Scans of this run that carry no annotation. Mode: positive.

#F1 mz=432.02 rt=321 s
70.73[1000]
72.72[194]
84.58[128]
86.62[84]
169.07[84]
184.96[138]
196.95[113]
202.91[141]
234.84[122]
332.12[308]

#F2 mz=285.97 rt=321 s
55.84[164]
56.83[116]
70.73[629]
72.73[384]
84.62[297]
86.62[177]
116.34[1000]
136.19[127]
143.20[196]
186.96[246]

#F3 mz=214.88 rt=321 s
72.73[384]
82.62[224]
95.50[127]
99.50[277]
113.33[165]
125.28[141]
127.28[1000]
155.09[168]
168.99[212]
196.91[308]

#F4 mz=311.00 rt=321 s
70.73[489]
84.58[520]
91.53[218]
123.26[248]
130.22[237]
136.20[1000]
165.01[995]
169.07[161]
181.96[575]
212.90[506]

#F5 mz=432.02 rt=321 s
70.73[1000]
72.73[132]
169.07[124]
184.95[133]
196.95[122]
202.91[63]
234.84[140]
332.12[298]
333.13[64]
432.02[67]

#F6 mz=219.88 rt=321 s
60.79[236]
72.69[151]
86.62[417]
90.54[1000]
95.49[225]
103.45[138]
124.29[395]
132.25[144]
142.17[172]
201.91[173]

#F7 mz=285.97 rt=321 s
70.73[758]
72.73[653]
84.58[136]
84.62[150]
110.39[118]
112.35[115]
116.34[1000]
129.28[133]
143.20[320]
186.96[356]

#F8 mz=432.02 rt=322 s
70.73[547]
72.73[138]
169.07[355]
184.96[363]
196.95[362]
202.91[190]
225.88[180]
234.84[343]
332.12[1000]
432.02[151]

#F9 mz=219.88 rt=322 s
60.79[417]
72.69[231]
85.59[321]
86.62[405]
90.54[1000]
98.44[409]
103.45[215]
124.29[216]
132.26[334]
183.96[221]

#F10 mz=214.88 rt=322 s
56.83[179]
70.73[258]
72.73[456]
85.57[223]
99.50[344]
125.27[209]
127.28[1000]
155.09[279]
168.99[706]
196.91[351]

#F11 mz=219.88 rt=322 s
60.79[592]
72.69[321]
86.62[423]
90.54[1000]
95.49[345]
98.44[231]
103.45[240]
124.29[188]
132.26[243]
183.97[181]

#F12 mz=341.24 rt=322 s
70.73[1000]
72.73[281]
84.62[243]
86.62[214]
106.40[281]
110.39[207]
155.09[412]
225.91[166]
229.86[912]
243.91[205]

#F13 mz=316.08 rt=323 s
70.73[935]
74.69[115]
84.62[85]
86.62[434]
152.08[267]
157.13[91]
171.04[313]
198.92[151]
214.91[1000]
215.91[107]

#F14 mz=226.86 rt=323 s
56.83[88]
69.74[68]
70.73[1000]
84.58[426]
86.62[212]
110.39[96]
116.34[431]
130.25[50]
180.98[57]
184.83[49]

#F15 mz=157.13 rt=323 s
63.73[313]
64.71[129]
69.74[126]
73.62[500]
79.61[486]
89.49[167]
107.34[371]
117.24[1000]
130.23[243]
156.97[126]

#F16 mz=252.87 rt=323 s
70.73[222]
83.61[114]
84.62[233]
86.62[99]
93.51[209]
95.50[88]
110.39[1000]
125.27[74]
194.94[209]
234.87[77]

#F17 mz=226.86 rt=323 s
56.83[190]
69.74[92]
70.73[1000]
84.58[701]
84.62[154]
86.62[251]
116.34[481]
128.25[86]
147.16[69]
208.88[77]

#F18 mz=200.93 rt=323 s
45.90[100]
60.79[515]
69.74[153]
71.74[105]
86.62[1000]
87.57[105]
114.38[177]
127.24[116]
128.29[138]
173.04[135]

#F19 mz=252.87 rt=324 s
70.73[326]
84.62[484]
86.62[260]
93.51[81]
110.39[1000]
111.39[84]
116.34[72]
129.28[152]
137.17[108]
194.94[163]

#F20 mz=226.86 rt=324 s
69.74[82]
70.73[912]
72.72[112]
84.58[1000]
84.62[73]
86.62[247]
116.34[421]
129.28[95]
180.98[230]
208.88[99]

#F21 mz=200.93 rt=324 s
60.79[171]
69.74[92]
85.57[124]
86.62[1000]
99.47[74]
110.39[72]
114.38[69]
128.29[83]
147.61[63]
156.08[117]

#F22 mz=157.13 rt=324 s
57.72[143]
73.62[720]
77.64[232]
79.61[188]
86.62[146]
89.49[331]
91.53[165]
107.34[311]
110.39[174]
117.24[1000]

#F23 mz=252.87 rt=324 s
70.73[643]
84.58[147]
84.60[171]
84.62[820]
86.62[508]
93.51[220]
110.39[1000]
129.28[314]
137.17[238]
194.94[373]

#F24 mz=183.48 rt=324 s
56.83[189]
69.74[172]
70.73[353]
81.61[164]
82.61[106]
83.61[750]
86.62[223]
93.51[435]
110.39[1000]
111.38[57]

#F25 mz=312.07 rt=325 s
55.84[85]
70.73[1000]
72.73[228]
84.58[104]
116.34[75]
136.20[185]
165.01[273]
169.07[137]
181.96[82]
212.90[542]

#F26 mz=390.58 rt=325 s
84.58[377]
86.62[1000]
102.44[189]
130.22[101]
148.11[138]
214.91[590]
240.82[106]
242.88[144]
258.84[395]
276.87[87]

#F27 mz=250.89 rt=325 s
81.61[167]
82.61[268]
83.61[188]
84.62[332]
86.62[382]
93.51[153]
110.39[1000]
178.02[229]
222.92[235]
250.89[384]

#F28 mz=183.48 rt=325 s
56.83[285]
69.74[149]
70.73[250]
81.61[130]
82.61[110]
83.61[824]
86.62[117]
93.51[313]
110.39[1000]
111.39[124]

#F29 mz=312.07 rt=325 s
70.73[1000]
72.73[152]
84.58[101]
98.48[75]
116.34[108]
136.20[139]
165.01[127]
169.07[138]
196.95[79]
212.90[647]

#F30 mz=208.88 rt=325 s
68.73[141]
70.73[1000]
84.58[392]
84.62[259]
86.62[699]
130.26[155]
147.17[158]
154.12[146]
180.98[507]
208.92[501]

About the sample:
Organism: Pseudomonas aeruginosa
Mass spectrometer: timsTOF Pro
Medium: LB medium
Strain: isolate MHH16050
Extract: methanol
Method: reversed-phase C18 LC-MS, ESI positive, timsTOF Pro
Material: bacterial cell pellet
Time: grown to OD600 about 2
Data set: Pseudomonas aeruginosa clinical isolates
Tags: Pseudomonas aeruginosa
Repository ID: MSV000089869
